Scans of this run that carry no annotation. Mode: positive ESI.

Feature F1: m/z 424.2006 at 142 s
TOP (>50%): 223.0936 225.1108 | HIGH (20-50%): 224.0974 | MID (5-20%): 147.0450 221.0795 226.1130 | LOW (<5%): 67.0612 86.9231 119.0864 123.0398 139.0369 163.0281 167.0515 195.2247 199.9709 205.0846 207.1021 221.7825 227.1265 231.0746 247.1380 250.0239 251.1323 262.0987 317.0329 325.0851 386.0267 414.1671

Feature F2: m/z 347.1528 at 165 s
TOP (>50%): 211.0752 | HIGH (20-50%): 155.0870 165.0721 183.0789 212.0780 231.0764 247.1146 | MID (5-20%): 123.0417 154.0572 154.0782 165.0193 179.0846 181.0683 182.0738 204.0922 218.0740 219.1131 223.0767 224.0754 225.1000 229.1007 233.0997 234.0715 235.0804 239.0597 241.0840 251.1030 275.1079

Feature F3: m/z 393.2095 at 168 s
TOP (>50%): 393.2102 | MID (5-20%): 147.0794 151.0048 160.9876 161.0583 163.0581 167.0664 174.0637 197.0845 203.1066 204.9130 207.0994 237.0744 247.1357 248.9114 255.0311 263.0968 305.1672 | LOW (<5%): 111.0037 117.0679 118.0640 123.0748 137.0656 171.0792 189.0862 275.0408 291.0776 343.1287

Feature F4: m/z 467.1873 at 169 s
TOP (>50%): 283.1514 467.1849 | HIGH (20-50%): 279.1146 281.1380 | MID (5-20%): 107.0464 124.0381 137.9881 153.0183 180.0819 181.0501 181.1000 185.0377 195.0617 197.0370 211.0728 220.1531 231.0932 232.0676 251.0870 263.1033 265.1431 268.0620 283.1025 284.1508 284.2079 308.1549 342.1422 381.1263

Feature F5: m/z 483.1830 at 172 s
TOP (>50%): 483.1827 | HIGH (20-50%): 265.1440 281.1377 283.1518 299.1437 481.2584 | MID (5-20%): 120.0884 137.0597 153.0212 158.1017 163.9734 166.0629 204.0684 207.1306 212.0851 219.1040 246.0271 251.0838 251.1184 252.1331 284.1492 295.1182 295.1497 297.1316 297.1671 309.1375 324.1454 351.1402

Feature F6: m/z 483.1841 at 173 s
TOP (>50%): 481.2607 483.1808 | HIGH (20-50%): 225.1117 281.1309 283.1489 | MID (5-20%): 96.8560 111.0792 137.0589 147.0458 166.0870 175.0713 221.0245 223.0940 234.1322 247.0952 251.1309 253.1018 253.9976 265.1542 267.1607 270.0479 279.1208 282.1379 297.1133 311.1401 313.1072 343.1694 475.9030

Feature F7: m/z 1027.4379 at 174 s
TOP (>50%): 265.1436 | HIGH (20-50%): 249.1120 266.1475 | MID (5-20%): 111.0418 119.0829 159.0794 187.1095 189.0896 193.0827 193.1103 201.1307 205.1153 217.1271 247.1328 250.1161 267.1527 467.1900 579.1683 580.1796 | LOW (<5%): 151.0771 159.1131 183.1396 187.0724 218.1294 238.1167 267.1141 298.0466 469.1914

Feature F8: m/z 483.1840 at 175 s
TOP (>50%): 483.1822 | HIGH (20-50%): 225.1087 281.1382 481.2644 | MID (5-20%): 61.0359 107.0483 120.0996 124.0518 127.0808 132.8994 137.0608 157.0684 162.9033 165.0218 181.0474 222.0622 239.0689 249.1198 253.1414 256.1412 267.1615 269.0424 269.1015 275.8958 279.8934 280.1219 283.1521 285.1052

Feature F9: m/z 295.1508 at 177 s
TOP (>50%): 295.1501 | HIGH (20-50%): 197.1294 | MID (5-20%): 105.0622 119.1447 123.0418 136.1142 144.0591 144.9579 163.0740 163.1090 166.1631 167.0743 172.9545 177.0344 185.1013 189.1297 203.0957 209.0470 236.0990 237.0926 254.1272 257.1193 259.1238 265.2334 276.1700 277.1292 277.1789 293.1330

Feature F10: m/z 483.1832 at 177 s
TOP (>50%): 481.2616 | HIGH (20-50%): 483.1859 | MID (5-20%): 137.0599 163.0381 165.0688 193.0717 195.0801 225.0988 251.1319 267.1546 280.0669 281.1391 283.1510 355.2388 467.2641 | LOW (<5%): 119.0646 149.0275 175.0758 178.0791 197.0626 205.0600 207.1454 210.0682 222.0664 225.9715 237.0951 239.0659 267.1133

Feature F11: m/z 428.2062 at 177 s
TOP (>50%): 184.0734 | HIGH (20-50%): 125.0007 267.1514 | MID (5-20%): 94.8703 104.1061 120.1236 127.0846 128.0803 131.0515 136.0378 144.0497 158.0735 163.0127 166.0638 167.0694 173.0958 181.0877 191.0325 201.0896 202.0090 203.0787 212.0828 225.1279 233.1154 234.1217 235.1225 258.1154 363.1870

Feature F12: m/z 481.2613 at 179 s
TOP (>50%): 481.2611 | HIGH (20-50%): 225.1088 | MID (5-20%): 122.0347 137.0571 151.0381 163.0733 175.0765 183.0920 205.0850 208.1078 221.0618 227.0918 239.1226 251.1288 252.0825 253.1346 266.0942 267.1570 271.0898 272.1038 281.1375 282.0904 283.1578 285.1086 295.1501 307.1226 329.0833 479.2397

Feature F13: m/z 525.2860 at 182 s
TOP (>50%): 525.2859 | HIGH (20-50%): 181.0513 | MID (5-20%): 141.0696 157.0623 163.0759 165.0881 175.0704 189.0934 201.0907 219.1021 219.1381 220.1062 265.1430 267.1553 281.1314 297.1289 322.0795 | LOW (<5%): 182.0550 205.0582 227.0874 249.1086 263.1238 277.0826 307.1116 321.1393 325.1569 339.1841 355.1556

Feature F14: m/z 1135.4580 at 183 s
TOP (>50%): 249.1120 | HIGH (20-50%): 219.1011 | MID (5-20%): 220.1040 250.1146 251.1231 267.1215 | LOW (<5%): 268.1235

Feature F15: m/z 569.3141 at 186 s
TOP (>50%): 569.3127 | MID (5-20%): 265.1334 267.1565 323.1452 325.2016 326.2044 339.1816 | LOW (<5%): 121.0720 123.0411 140.0395 149.0903 169.0850 181.0483 201.0939 249.1127 283.1602 298.1803 301.0647 307.1439 308.1569 309.1331 311.1365 311.1811 324.1506 325.1398 325.2706 329.1481 362.6975

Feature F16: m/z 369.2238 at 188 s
TOP (>50%): 367.2085 369.2264 | HIGH (20-50%): 123.0771 148.0505 148.0685 149.0581 218.1270 236.1391 351.2052 367.1732 | MID (5-20%): 108.0054 120.0886 121.0663 133.1005 136.0506 146.0612 155.1083 173.1246 183.1067 189.0859 211.0972 220.0855 245.0273 253.0668 321.8836 321.9906 349.1936 350.1670

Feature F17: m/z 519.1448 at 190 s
TOP (>50%): 519.1472 | HIGH (20-50%): 265.1418 267.1562 | MID (5-20%): 109.0639 123.0667 129.1009 155.0314 156.0482 159.1185 171.0013 171.0741 173.1218 175.0686 181.0537 191.0019 191.0404 203.0698 207.0674 209.1208 218.1544 237.0010 249.1062 275.0871 277.0975 279.1144 279.1563 307.1587 328.0884

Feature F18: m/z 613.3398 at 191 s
TOP (>50%): 181.0486 613.3398 | HIGH (20-50%): 267.1555 369.2252 | MID (5-20%): 121.0033 140.0451 151.0344 167.0999 172.0951 175.0374 182.0549 209.1521 210.1293 228.9521 249.1154 250.1144 268.1573 299.1633 308.1534 318.2227 351.2126 352.2228 353.1837 367.1281 367.1736 367.2026 368.1735 409.6901

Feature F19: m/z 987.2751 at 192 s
TOP (>50%): 505.1311 | HIGH (20-50%): 506.1311 | MID (5-20%): 181.0495 507.1328 | LOW (<5%): 137.0878 162.0262 343.0949 365.0912 489.1355 507.1806 563.1793

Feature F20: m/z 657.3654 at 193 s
TOP (>50%): 181.0482 657.3629 | HIGH (20-50%): 137.0606 151.0371 | MID (5-20%): 111.0419 120.0490 120.0926 163.0783 177.0577 182.0514 183.1238 191.0699 201.0991 212.0935 219.0996 220.1025 257.0866 267.1576 271.1224 283.1231 326.1923 394.2097 399.1421 411.2321 468.7753 497.2398 499.2031 655.3627

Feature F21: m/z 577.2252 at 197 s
TOP (>50%): 577.2250 | HIGH (20-50%): 307.1466 | MID (5-20%): 51.9557 110.0338 137.1043 153.0958 167.0678 181.0489 189.0593 191.1066 205.0865 225.0263 261.0409 265.1476 267.1622 281.1335 291.1218 305.1345 311.1484 313.0896 317.0627 319.1494 321.1319 335.1404 337.1622 351.1734 419.1301 575.2167

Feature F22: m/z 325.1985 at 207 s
TOP (>50%): 325.1966 | MID (5-20%): 48.9447 60.0133 91.0586 106.0748 115.0510 119.0837 149.0985 155.0832 162.9411 176.1435 181.0497 187.0240 201.0022 204.1251 205.8247 215.0549 221.1542 229.0480 232.1855 234.0710 241.0680 244.1374 268.0631 306.1960 309.0698 310.2315 323.1758

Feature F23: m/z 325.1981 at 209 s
TOP (>50%): 325.2002 | HIGH (20-50%): 323.1815 | MID (5-20%): 70.0292 105.0651 112.9903 123.0367 123.0827 125.0200 125.0971 137.0624 139.0788 141.0681 143.0868 144.0972 153.0964 154.0896 166.0759 177.1208 179.0960 181.0489 183.1180 190.1016 194.0646 196.9757 210.1238 221.2078 227.0604 283.1932

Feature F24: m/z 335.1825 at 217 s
TOP (>50%): 335.1826 | HIGH (20-50%): 333.1713 | MID (5-20%): 97.0322 104.0496 115.0559 123.0616 125.0571 137.0627 142.0733 145.0990 148.1110 151.0684 153.0275 155.0810 159.0483 167.0712 169.2066 189.1213 190.0495 205.0879 206.0618 210.0688 212.0729 217.0925 220.0824 249.1421 279.1320 293.1576

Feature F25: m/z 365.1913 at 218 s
TOP (>50%): 365.1893 | HIGH (20-50%): 347.1812 349.1981 363.2129 | MID (5-20%): 76.9325 91.0624 100.9572 119.0836 123.0835 132.0843 136.0722 147.0817 147.1145 153.0864 157.0995 165.0087 178.1205 205.1301 205.1634 217.1332 231.1255 238.9025 251.1183 252.1308 293.1368 327.7819 344.1384 348.1376

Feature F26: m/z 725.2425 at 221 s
TOP (>50%): 725.2394 | HIGH (20-50%): 105.0668 131.0839 143.0673 143.0859 151.0768 159.0836 167.0718 171.1171 179.0642 181.0479 181.1270 185.0968 209.1122 245.1197 247.1391 282.1236 293.1796 324.1458 351.2139 365.1943 383.1440 383.2135 391.2122 395.1981 407.2079 410.2159 620.3799

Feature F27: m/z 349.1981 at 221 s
TOP (>50%): 105.0684 119.0840 205.1285 349.1994 | HIGH (20-50%): 93.0660 95.0459 95.0892 105.0337 116.0568 118.0598 125.0617 129.0694 131.0787 145.0991 160.0733 167.0486 171.0820 174.1439 178.0625 181.0548 201.0575 251.0527 263.0907 263.1633 263.8459 280.1631 312.1967 333.1886

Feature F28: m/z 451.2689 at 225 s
TOP (>50%): 451.2648 | HIGH (20-50%): 435.2722 449.2517 | MID (5-20%): 95.0543 101.0593 107.0458 113.0581 122.0367 123.0815 133.0760 151.0441 157.0959 175.0714 181.0951 193.1240 237.1497 251.1298 267.1515 309.1544 317.1704 333.1688 335.1835 391.2076 433.2556 436.2729 449.2088 | LOW (<5%): 92.0673 179.0648

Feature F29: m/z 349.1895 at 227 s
TOP (>50%): 89.8956 101.0634 107.0487 115.0501 121.1216 128.0571 129.0687 143.0846 145.0603 147.0806 159.0846 160.0934 163.0812 165.1292 168.0989 174.0678 178.0758 178.7823 204.9702 207.0913 209.1334 249.1031 259.1097 306.1410 333.1971 347.1819 | HIGH (20-50%): 95.0466 105.0664

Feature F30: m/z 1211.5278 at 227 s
TOP (>50%): 617.2554 | HIGH (20-50%): 618.2575 | MID (5-20%): 615.2365 616.2496 617.3354 619.2624 | LOW (<5%): 191.1423 283.0926 297.1146 341.2091 367.1158 620.2731 621.3314

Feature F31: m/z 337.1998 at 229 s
TOP (>50%): 337.1980 | HIGH (20-50%): 105.0664 335.1814 | MID (5-20%): 121.0624 125.0928 128.0075 131.0559 163.1040 175.1503 176.0726 177.0926 193.1351 194.1506 195.0299 205.0869 207.0393 215.1078 223.1434 233.1597 233.2113 238.9706 247.0672 249.0653 276.1965 290.1432 292.0761 317.1809 335.0260

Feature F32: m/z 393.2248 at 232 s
TOP (>50%): 391.2038 393.2234 | HIGH (20-50%): 203.0786 | MID (5-20%): 56.9765 91.1101 105.0698 107.0898 117.0745 118.0663 125.0639 132.0595 133.1036 149.0298 165.0960 175.1139 178.0599 181.9845 190.7686 245.1388 246.1212 252.1220 261.0563 281.0902 307.1931 333.1907 349.2166 376.2122 377.1985

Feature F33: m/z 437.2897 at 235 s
TOP (>50%): 435.2436 437.2852 | MID (5-20%): 105.0715 107.0827 125.0597 133.0419 143.0539 143.0814 147.0808 159.1108 176.0703 199.0744 203.0629 221.0871 225.1146 249.1192 249.1522 295.1476 377.2264 393.2134 417.1955 417.2771 419.2173 419.2658 420.2438 420.2799 433.0702 435.3533

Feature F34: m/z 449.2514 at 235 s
TOP (>50%): 449.2533 | MID (5-20%): 105.0708 111.0795 119.0256 123.0823 125.0604 125.0940 137.0627 139.0777 159.1114 167.0660 191.1006 211.0966 227.1339 245.1437 251.1265 267.1504 268.1159 295.1615 333.1793 335.1486 335.1895 375.1803 389.2017 393.2315 433.2171 433.2569 447.2309

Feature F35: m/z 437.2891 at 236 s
TOP (>50%): 435.2389 437.2863 | MID (5-20%): 56.9960 123.1190 131.0844 133.0992 135.0832 135.8499 137.0936 151.0709 165.1342 172.0587 185.0661 203.1058 207.0765 209.1113 223.1299 235.0950 263.1583 265.1458 267.0662 278.1099 279.1292 293.1476 348.1827 393.2362 410.9673 417.2537

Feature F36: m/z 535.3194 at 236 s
TOP (>50%): 535.3176 | HIGH (20-50%): 293.1690 294.1708 319.1459 533.2921 | MID (5-20%): 124.0718 145.1026 219.1030 237.0960 251.1270 267.1573 269.0744 291.1516 297.1582 319.1894 321.1715 335.1792 351.2174 353.1239 365.1402 367.1894 377.2501 419.2419 435.2251 477.2733 515.2466 518.3036 519.3282

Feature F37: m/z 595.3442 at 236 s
TOP (>50%): 191.0679 595.3404 | HIGH (20-50%): 107.0461 163.0747 167.0695 181.0507 593.3281 | MID (5-20%): 131.0499 138.0279 147.0789 161.0569 162.0644 175.0741 192.0741 201.0504 207.1004 229.0773 235.0964 245.1341 246.1397 259.1223 293.1730 309.1724 335.1763 337.1926 379.2103 481.2863 579.3412

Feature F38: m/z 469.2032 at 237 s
TOP (>50%): 467.2621 469.1996 | HIGH (20-50%): 142.0774 177.0921 189.0963 209.1171 247.1369 251.1219 265.1387 267.1162 409.2365 | MID (5-20%): 131.0888 139.0081 147.1129 151.1096 155.0732 161.0949 162.0680 177.1292 179.1449 190.0957 214.8536 239.0621 262.1264 289.1499 295.1887 351.2161 449.2684

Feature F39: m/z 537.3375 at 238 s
TOP (>50%): 535.3104 537.3382 | MID (5-20%): 109.0263 109.0671 146.0392 155.0840 157.0969 178.1893 181.0489 207.1009 211.1144 231.0898 233.1125 255.1201 265.0859 267.1531 299.1971 321.1728 335.2052 351.1405 351.1919 365.2025 419.2337 517.3112 519.3217 520.3231 521.2000 521.3026

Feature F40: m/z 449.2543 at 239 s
TOP (>50%): 449.2502 | HIGH (20-50%): 265.1411 433.2507 | MID (5-20%): 123.0459 133.0965 149.0951 157.0633 173.0930 189.0867 193.1175 213.1174 225.1348 233.1108 249.1123 249.1508 267.1573 277.1400 289.0929 311.1431 333.1782 335.1818 351.1682 364.0014 391.2431 393.2236 402.7126 431.2366 447.2935

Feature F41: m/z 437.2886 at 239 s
TOP (>50%): 435.2356 437.2843 | MID (5-20%): 97.0604 138.9779 149.1315 151.0732 155.1156 161.1365 167.0279 175.0949 188.1544 197.0733 213.1377 220.1089 223.1372 250.0577 255.1459 265.1360 279.1583 318.2155 321.1715 359.1125 359.2784 367.2638 417.2186 417.2654 418.2378 419.2783

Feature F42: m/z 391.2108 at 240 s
TOP (>50%): 391.2086 | MID (5-20%): 115.0534 117.0722 129.0692 137.0646 157.0837 165.0446 171.1012 177.0506 177.0867 178.0896 185.0930 187.1030 203.1208 207.0936 213.1129 217.1371 222.0336 227.1263 231.1211 241.0991 246.1395 247.1104 249.1467 331.2201 373.2039 375.1851 389.1913

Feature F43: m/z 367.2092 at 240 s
TOP (>50%): 367.2087 | MID (5-20%): 88.0610 91.0549 109.0692 115.0584 135.0490 135.0767 135.1160 139.1373 147.1204 155.1156 164.0804 164.1084 177.0527 185.1107 188.0699 193.1569 197.0231 203.0981 205.1350 209.1160 212.0359 224.1215 253.1045 307.1865 365.1923 365.2261 365.2557

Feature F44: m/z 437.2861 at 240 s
TOP (>50%): 435.2343 437.2855 | MID (5-20%): 111.0498 119.0888 123.0781 129.0692 154.0919 155.0462 161.0946 173.0936 187.1458 203.1038 219.1415 235.9062 237.1050 243.1071 251.1290 291.1115 308.1479 311.1186 317.1593 334.7636 351.1683 378.2355 388.1733 403.7788 419.2784 420.2786

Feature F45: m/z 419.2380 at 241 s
TOP (>50%): 419.2392 | HIGH (20-50%): 167.0683 305.1345 417.2270 | MID (5-20%): 89.0378 99.0433 107.0464 118.0416 123.0968 124.0562 135.0740 152.0589 162.0693 165.0881 169.9497 175.0817 178.0596 191.1283 213.1247 217.0908 237.1172 246.0896 251.1591 258.0605 285.0734 303.1176 315.0875 382.9335

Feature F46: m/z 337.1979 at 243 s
TOP (>50%): 337.1975 | HIGH (20-50%): 335.1770 | MID (5-20%): 107.0855 121.0645 141.0720 151.0756 161.1163 167.0687 173.1243 175.1106 183.1152 186.0979 189.0884 190.1014 193.0544 193.1587 199.0714 199.1135 216.1616 225.0870 242.0850 265.1326 271.1205 291.1012 301.1025 305.0247 311.0553 322.2471

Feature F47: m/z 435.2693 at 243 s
TOP (>50%): 435.2703 | HIGH (20-50%): 433.2523 | MID (5-20%): 149.1315 177.0487 205.0768 232.0039 251.1600 267.1526 317.1712 335.1801 377.2260 417.2607 418.1878 419.2738 433.2208 | LOW (<5%): 109.0659 161.0545 167.0047 184.1958 190.7708 223.0926 250.3061 275.3276 279.1527 319.1099 390.0914 418.2707 432.2125

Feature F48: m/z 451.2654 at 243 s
TOP (>50%): 451.2640 | HIGH (20-50%): 335.1832 449.2483 | MID (5-20%): 143.0844 189.1308 193.1154 225.1078 251.1257 252.1295 277.1685 333.2022 336.1851 351.1811 376.2144 377.1889 379.2172 393.2263 431.1875 431.2465 433.2557 434.2557 | LOW (<5%): 119.0816 169.0927 192.1369 308.8079 309.1813 331.1786 351.2146

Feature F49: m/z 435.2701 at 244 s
TOP (>50%): 435.2692 | MID (5-20%): 149.0928 167.0786 169.0980 189.0885 207.1003 233.1170 251.1237 291.1505 335.1853 336.1863 377.2309 391.2432 417.2604 433.2346 | LOW (<5%): 99.0464 122.1083 123.0391 133.1098 136.0840 151.0904 188.0891 206.1218 217.1629 225.0693 247.8992 263.1272 266.8874

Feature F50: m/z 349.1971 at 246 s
TOP (>50%): 349.1972 | MID (5-20%): 139.1067 171.1207 347.1836 | LOW (<5%): 82.9117 91.0571 109.0663 110.0649 118.0682 121.0666 124.9925 149.1096 153.0716 163.1214 164.0828 172.0845 173.0876 183.1043 195.1045 199.0741 242.1065 273.1168 275.1658 288.7175 306.1716 334.2360 335.9650 347.1465

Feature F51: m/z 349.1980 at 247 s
TOP (>50%): 349.1976 | MID (5-20%): 143.0819 251.1225 | LOW (<5%): 91.0536 95.0579 119.0533 130.1013 141.0625 144.0301 147.1203 160.9824 161.0884 179.8683 182.1101 196.1279 202.0507 207.0932 213.1607 221.1158 225.0719 235.1187 252.1245 259.1667 308.1615 310.2070 314.9601 335.4149 347.1433

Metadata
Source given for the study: Homo sapiens
Instrument: maXis
Preparation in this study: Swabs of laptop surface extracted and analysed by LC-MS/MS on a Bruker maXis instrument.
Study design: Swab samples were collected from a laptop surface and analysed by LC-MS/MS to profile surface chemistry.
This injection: material: laptop surface swab; setting: laptop surface
Data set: laptop v3
